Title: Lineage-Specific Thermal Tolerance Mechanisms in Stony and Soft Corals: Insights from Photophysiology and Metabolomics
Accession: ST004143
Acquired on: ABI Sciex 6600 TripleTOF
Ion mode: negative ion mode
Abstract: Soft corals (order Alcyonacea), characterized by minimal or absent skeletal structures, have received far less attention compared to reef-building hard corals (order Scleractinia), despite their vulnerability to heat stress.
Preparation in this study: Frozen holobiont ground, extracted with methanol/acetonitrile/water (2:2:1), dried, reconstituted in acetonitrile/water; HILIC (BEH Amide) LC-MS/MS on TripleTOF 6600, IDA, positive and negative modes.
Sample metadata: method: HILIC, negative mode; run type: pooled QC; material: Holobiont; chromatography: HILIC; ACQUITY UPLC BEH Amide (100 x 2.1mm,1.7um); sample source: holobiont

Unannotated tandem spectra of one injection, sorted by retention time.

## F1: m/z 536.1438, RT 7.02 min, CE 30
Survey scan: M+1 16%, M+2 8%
"mz","Abund"
"59.012","7"
"61.989","100"

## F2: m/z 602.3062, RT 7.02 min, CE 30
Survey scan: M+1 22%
"mz","Abund"
"602.236","21"
"602.307","97"
"602.335","100"

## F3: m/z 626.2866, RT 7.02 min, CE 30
"mz","Abund"
"141.010","59"
"399.175","20"
"399.199","100"

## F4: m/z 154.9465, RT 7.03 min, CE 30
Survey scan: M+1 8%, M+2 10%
"mz","Abund"
"59.014","100"
"76.970","5"
"136.937","7"

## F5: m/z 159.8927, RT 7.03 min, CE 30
"mz","Abund"
"59.014","100"
"60.017","16"
"66.008","4"
"72.036","18"
"99.934","19"

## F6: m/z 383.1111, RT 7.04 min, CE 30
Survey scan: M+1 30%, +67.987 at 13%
"mz","Abund"
"59.013","31"
"61.990","97"
"134.045","100"
"197.086","47"
"221.069","36"
"224.191","38"
"224.845","38"
"224.996","50"
"226.757","63"
"226.968","25"
"227.262","25"
"229.270","25"
"229.985","38"
"241.075","57"
"282.896","28"
"294.902","58"
"320.893","45"
"338.815","46"

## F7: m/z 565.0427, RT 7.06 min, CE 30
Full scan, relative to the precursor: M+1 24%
"mz","Abund"
"241.000","14"
"323.027","100"
"384.988","21"
"565.040","97"

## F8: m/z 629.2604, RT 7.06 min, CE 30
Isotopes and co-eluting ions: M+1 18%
"mz","Abund"
"224.072","3"
"258.127","4"
"386.179","7"
"483.188","2"
"611.231","4"
"612.229","12"
"629.265","100"

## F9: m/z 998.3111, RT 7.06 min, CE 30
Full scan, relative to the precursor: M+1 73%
"mz","Abund"
"998.241","3"
"998.327","100"
"998.445","6"
"998.493","3"
"998.793","1"

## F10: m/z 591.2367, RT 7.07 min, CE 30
"mz","Abund"
"141.019","23"
"591.237","100"

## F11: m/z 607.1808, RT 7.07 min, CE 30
"mz","Abund"
"61.988","89"
"141.015","21"
"179.057","7"
"265.139","11"
"265.151","6"
"281.085","6"
"554.234","42"
"572.251","25"
"607.172","100"
"607.188","48"

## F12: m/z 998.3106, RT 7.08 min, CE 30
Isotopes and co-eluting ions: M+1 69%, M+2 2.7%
"mz","Abund"
"141.013","1"
"995.115","1"
"998.325","100"

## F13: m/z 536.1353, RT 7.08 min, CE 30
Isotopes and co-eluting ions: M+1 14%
"mz","Abund"
"152.996","7"
"444.089","5"
"534.438","1"
"536.138","100"

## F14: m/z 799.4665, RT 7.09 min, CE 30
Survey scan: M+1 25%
"mz","Abund"
"536.142","1"
"706.411","2"
"737.321","1"
"755.448","2"
"799.463","100"

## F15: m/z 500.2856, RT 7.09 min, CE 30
"mz","Abund"
"59.017","65"
"61.987","100"

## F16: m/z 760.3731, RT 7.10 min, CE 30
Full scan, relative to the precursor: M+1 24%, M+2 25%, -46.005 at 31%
"mz","Abund"
"760.332","14"
"760.370","100"
"760.391","14"
"760.440","14"

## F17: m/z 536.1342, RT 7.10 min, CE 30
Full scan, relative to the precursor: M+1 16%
"mz","Abund"
"61.989","2"
"152.995","8"
"312.116","1"
"444.089","3"
"444.109","2"
"536.137","100"

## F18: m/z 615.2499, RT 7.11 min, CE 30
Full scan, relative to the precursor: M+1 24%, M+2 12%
"mz","Abund"
"59.015","1"
"224.079","2"
"244.104","1"
"273.123","1"
"338.110","1"
"370.139","2"
"372.170","2"
"387.157","1"
"484.179","1"
"501.195","1"
"527.226","1"
"581.191","1"
"597.205","2"
"597.253","2"
"597.286","2"
"598.212","5"
"598.243","2"
"615.249","100"

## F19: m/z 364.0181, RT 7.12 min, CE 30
"mz","Abund"
"59.017","9"
"61.992","6"
"78.959","33"
"96.972","3"
"140.011","100"
"223.004","93"
"241.013","7"
"364.016","20"

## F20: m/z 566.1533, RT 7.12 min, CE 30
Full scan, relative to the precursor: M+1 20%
"mz","Abund"
"61.989","100"
"436.819","2"
"503.171","2"

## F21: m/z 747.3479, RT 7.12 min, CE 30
"mz","Abund"
"703.319","11"
"729.359","4"
"747.353","100"

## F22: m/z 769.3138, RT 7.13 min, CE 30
"mz","Abund"
"50.040","6"
"265.147","100"
"725.278","22"
"759.894","23"
"769.323","26"

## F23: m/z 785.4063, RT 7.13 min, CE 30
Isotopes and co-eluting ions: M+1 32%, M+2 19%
"mz","Abund"
"785.367","6"
"785.418","100"

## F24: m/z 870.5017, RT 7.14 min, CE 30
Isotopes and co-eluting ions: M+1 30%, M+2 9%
"mz","Abund"
"104.092","1"
"826.478","5"
"870.510","100"

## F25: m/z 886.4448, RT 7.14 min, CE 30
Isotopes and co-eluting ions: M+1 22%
"mz","Abund"
"868.464","7"
"886.449","100"

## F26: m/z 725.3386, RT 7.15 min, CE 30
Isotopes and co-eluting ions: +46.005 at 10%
"mz","Abund"
"561.266","100"
"707.339","90"
"725.328","45"

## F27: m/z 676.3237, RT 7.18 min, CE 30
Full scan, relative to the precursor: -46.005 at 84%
"mz","Abund"
"613.361","28"
"632.291","7"
"632.318","14"
"676.322","100"

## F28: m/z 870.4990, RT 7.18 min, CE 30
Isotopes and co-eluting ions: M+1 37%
"mz","Abund"
"826.481","5"
"838.343","2"
"870.510","100"

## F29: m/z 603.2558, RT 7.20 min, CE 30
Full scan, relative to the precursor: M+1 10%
"mz","Abund"
"59.018","7"
"359.146","9"
"359.166","36"
"457.156","15"
"457.184","19"
"523.200","21"
"541.227","16"
"559.263","21"
"585.254","60"
"603.253","100"

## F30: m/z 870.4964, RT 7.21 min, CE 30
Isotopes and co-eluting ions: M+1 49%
"mz","Abund"
"826.474","5"
"867.708","2"
"870.506","100"

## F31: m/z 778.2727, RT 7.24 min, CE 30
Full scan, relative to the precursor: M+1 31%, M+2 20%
"mz","Abund"
"61.989","7"
"71.018","1"
"141.015","1"
"202.077","2"
"227.099","1"
"366.131","2"
"614.189","2"
"716.015","2"
"718.262","2"
"778.277","100"

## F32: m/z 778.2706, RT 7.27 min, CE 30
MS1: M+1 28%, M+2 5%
"mz","Abund"
"61.989","10"
"104.030","1"
"141.019","1"
"202.069","2"
"221.268","1"
"223.759","1"
"225.784","1"
"225.951","1"
"226.846","1"
"228.156","1"
"228.960","1"
"229.065","1"
"366.152","2"
"623.901","2"
"634.171","1"
"718.049","2"
"729.274","3"
"778.276","100"

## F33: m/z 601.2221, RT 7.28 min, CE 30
"mz","Abund"
"96.961","12"
"141.018","19"
"265.139","33"
"486.215","27"
"557.302","39"
"601.223","100"

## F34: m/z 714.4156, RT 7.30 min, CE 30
"mz","Abund"
"59.015","32"
"141.017","50"
"242.161","33"
"630.895","18"
"660.728","100"
"696.395","19"

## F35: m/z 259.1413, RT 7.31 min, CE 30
"mz","Abund"
"43.000","29"
"70.030","18"
"130.949","25"
"131.084","100"
"144.117","20"
"145.098","20"
"174.940","65"
"196.930","15"
"198.953","15"
"214.911","32"
"214.924","16"

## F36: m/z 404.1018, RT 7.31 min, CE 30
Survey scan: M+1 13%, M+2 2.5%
"mz","Abund"
"59.014","2"
"61.989","100"
"330.171","6"

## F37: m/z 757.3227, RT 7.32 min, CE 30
"mz","Abund"
"757.264","3"
"757.323","100"
"757.392","3"
"757.451","2"

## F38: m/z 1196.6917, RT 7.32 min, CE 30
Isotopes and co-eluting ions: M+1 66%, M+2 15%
"mz","Abund"
"1114.505","3"
"1134.809","1"
"1196.701","100"

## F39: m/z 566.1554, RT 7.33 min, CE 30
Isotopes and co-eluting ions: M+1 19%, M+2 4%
"mz","Abund"
"61.989","100"
"566.153","6"

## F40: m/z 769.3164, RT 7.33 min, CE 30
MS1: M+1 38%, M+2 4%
"mz","Abund"
"265.147","100"
"677.095","4"
"760.349","8"
"769.324","2"

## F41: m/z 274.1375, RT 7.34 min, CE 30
"mz","Abund"
"57.978","15"
"59.016","12"
"61.991","19"
"82.030","22"
"99.924","8"
"116.922","19"
"116.931","13"
"127.048","23"
"128.035","20"
"145.067","34"
"145.099","100"
"156.114","20"
"159.892","46"

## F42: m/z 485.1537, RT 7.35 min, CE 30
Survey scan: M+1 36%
"mz","Abund"
"71.016","12"
"89.023","27"
"101.028","28"
"113.023","7"
"128.033","100"
"141.017","42"
"145.065","49"
"179.058","47"
"227.064","32"
"256.104","82"
"274.109","82"
"402.868","57"

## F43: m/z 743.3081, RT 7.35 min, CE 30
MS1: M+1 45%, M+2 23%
"mz","Abund"
"740.956","2"
"743.313","100"

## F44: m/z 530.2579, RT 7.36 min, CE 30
"mz","Abund"
"141.016","31"
"256.096","56"
"530.265","100"

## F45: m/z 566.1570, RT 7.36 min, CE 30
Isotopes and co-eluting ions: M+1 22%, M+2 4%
"mz","Abund"
"61.989","100"

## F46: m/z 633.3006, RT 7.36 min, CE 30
"mz","Abund"
"141.020","1"
"542.298","10"
"569.285","10"
"569.317","26"
"633.305","100"

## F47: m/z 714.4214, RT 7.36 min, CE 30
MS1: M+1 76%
"mz","Abund"
"714.388","18"
"714.408","24"
"714.438","100"

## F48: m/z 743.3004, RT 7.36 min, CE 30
"mz","Abund"
"59.016","1"
"61.990","1"
"141.018","4"
"743.305","100"

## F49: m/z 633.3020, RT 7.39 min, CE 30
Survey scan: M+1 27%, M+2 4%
"mz","Abund"
"569.301","8"
"589.283","1"
"618.287","3"
"633.304","100"

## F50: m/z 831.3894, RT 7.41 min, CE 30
"mz","Abund"
"59.015","1"
"141.018","1"
"542.262","2"
"640.270","1"
"760.828","1"
"787.383","1"
"813.326","2"
"813.374","7"
"813.434","1"
"828.742","1"
"831.386","100"

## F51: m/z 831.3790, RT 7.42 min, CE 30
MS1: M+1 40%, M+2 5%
"mz","Abund"
"542.255","1"
"707.445","1"
"813.382","13"
"813.442","1"
"828.758","1"
"831.388","100"

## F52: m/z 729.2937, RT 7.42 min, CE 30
"mz","Abund"
"61.995","1"
"614.369","4"
"712.287","9"
"729.301","100"

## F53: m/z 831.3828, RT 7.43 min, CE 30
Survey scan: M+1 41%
"mz","Abund"
"640.255","3"
"813.378","12"
"813.406","1"
"831.385","100"

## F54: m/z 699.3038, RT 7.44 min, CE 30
"mz","Abund"
"265.156","3"
"536.194","2"
"681.296","39"
"681.342","3"
"699.306","100"

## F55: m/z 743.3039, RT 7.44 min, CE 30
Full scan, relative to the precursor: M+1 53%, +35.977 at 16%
"mz","Abund"
"59.013","2"
"265.148","4"
"725.434","1"
"743.310","100"

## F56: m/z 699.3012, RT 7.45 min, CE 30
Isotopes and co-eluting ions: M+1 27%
"mz","Abund"
"439.191","2"
"456.228","1"
"536.217","1"
"543.215","2"
"681.302","37"
"699.308","100"

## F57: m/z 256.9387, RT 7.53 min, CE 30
"mz","Abund"
"59.013","19"
"100.974","8"
"114.974","11"
"128.919","12"
"130.953","58"
"136.937","12"
"150.939","25"
"154.947","24"
"156.952","13"
"172.911","19"
"172.963","14"
"174.942","14"
"178.983","100"
"194.946","8"
"196.897","9"
"196.923","11"
"196.994","20"
"238.953","29"

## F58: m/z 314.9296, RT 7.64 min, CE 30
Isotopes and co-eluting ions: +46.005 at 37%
"mz","Abund"
"59.013","13"
"61.990","68"
"116.928","55"
"158.892","15"
"186.903","21"
"188.944","40"
"214.929","27"
"214.970","32"
"230.905","18"
"233.915","23"
"236.935","14"
"248.975","36"
"252.885","52"
"254.914","19"
"255.234","100"
"260.919","5"
"278.906","5"
"296.844","37"

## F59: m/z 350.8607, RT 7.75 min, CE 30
"mz","Abund"
"59.014","100"
"73.034","24"
"116.927","91"
"141.018","25"
"188.941","95"
"194.904","19"
"204.907","40"
"222.914","62"
"244.925","22"
"248.986","33"
"262.905","79"
"266.147","79"
"288.887","91"
"288.908","32"
"288.936","12"
"314.950","25"

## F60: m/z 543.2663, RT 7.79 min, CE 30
"mz","Abund"
"59.015","3"
"141.018","4"
"265.146","1"
"265.160","4"
"266.153","4"
"269.134","11"
"301.168","3"
"397.191","2"
"429.215","3"
"462.893","2"
"483.231","5"
"499.775","5"
"501.251","2"
"525.246","4"
"526.236","20"
"541.536","1"
"543.260","100"

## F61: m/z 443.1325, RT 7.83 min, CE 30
"mz","Abund"
"59.016","58"
"89.024","66"
"113.027","30"
"131.031","48"
"149.043","67"
"161.050","40"
"179.060","35"
"265.150","25"
"267.140","51"
"293.087","36"
"316.961","46"
"360.858","27"
"360.918","40"
"380.809","52"
"380.898","30"
"398.903","100"
"406.940","21"
"443.132","26"

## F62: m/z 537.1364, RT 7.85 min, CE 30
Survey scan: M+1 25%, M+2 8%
"mz","Abund"
"128.036","4"
"239.075","1"
"279.057","21"
"290.070","1"
"320.121","3"
"390.080","1"
"390.095","3"
"408.077","1"
"408.100","9"
"475.125","3"
"491.122","1"
"493.144","4"
"519.112","6"
"519.131","3"
"519.144","7"
"537.137","100"

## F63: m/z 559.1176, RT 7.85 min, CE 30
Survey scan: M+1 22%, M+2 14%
"mz","Abund"
"59.016","1"
"279.060","2"
"386.093","4"
"430.085","5"
"478.905","3"
"541.085","4"
"541.127","7"
"559.119","100"

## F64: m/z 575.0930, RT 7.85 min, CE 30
"mz","Abund"
"61.990","1"
"446.043","10"
"531.080","4"
"531.106","9"
"531.120","6"
"557.066","6"
"557.093","8"
"557.115","6"
"575.096","100"

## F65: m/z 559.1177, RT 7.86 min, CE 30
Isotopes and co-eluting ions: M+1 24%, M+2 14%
"mz","Abund"
"265.152","6"
"279.060","4"
"430.084","1"
"430.107","1"
"497.126","1"
"539.407","3"
"541.111","12"
"559.119","100"

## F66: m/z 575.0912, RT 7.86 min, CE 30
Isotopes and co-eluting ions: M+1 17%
"mz","Abund"
"575.091","100"
"575.133","7"
"575.192","21"

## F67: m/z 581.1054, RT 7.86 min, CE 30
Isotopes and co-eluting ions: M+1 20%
"mz","Abund"
"61.988","4"
"452.047","3"
"581.112","100"

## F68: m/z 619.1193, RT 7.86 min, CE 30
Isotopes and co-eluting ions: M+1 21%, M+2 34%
"mz","Abund"
"559.090","32"
"559.120","100"
"583.088","15"
"583.100","25"
"619.127","72"

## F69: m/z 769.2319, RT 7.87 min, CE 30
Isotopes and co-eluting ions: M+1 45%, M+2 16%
"mz","Abund"
"61.990","28"
"265.143","88"
"587.185","33"
"769.221","100"

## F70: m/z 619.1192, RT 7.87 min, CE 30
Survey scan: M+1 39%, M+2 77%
"mz","Abund"
"141.017","4"
"559.110","100"
"601.108","4"
"619.120","38"

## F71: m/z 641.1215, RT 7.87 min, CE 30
"mz","Abund"
"452.045","62"
"559.093","39"
"559.120","59"
"560.987","5"
"581.095","100"
"641.113","53"

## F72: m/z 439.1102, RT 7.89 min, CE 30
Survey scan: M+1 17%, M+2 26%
"mz","Abund"
"265.148","100"

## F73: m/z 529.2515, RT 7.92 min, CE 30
"mz","Abund"
"239.067","13"
"383.165","34"
"515.157","39"
"529.253","100"

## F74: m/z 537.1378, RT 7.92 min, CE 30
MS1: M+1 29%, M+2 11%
"mz","Abund"
"128.036","5"
"261.049","1"
"279.056","25"
"390.074","1"
"390.096","1"
"408.098","14"
"475.114","1"
"475.139","4"
"475.149","5"
"493.148","2"
"519.139","13"
"537.134","100"
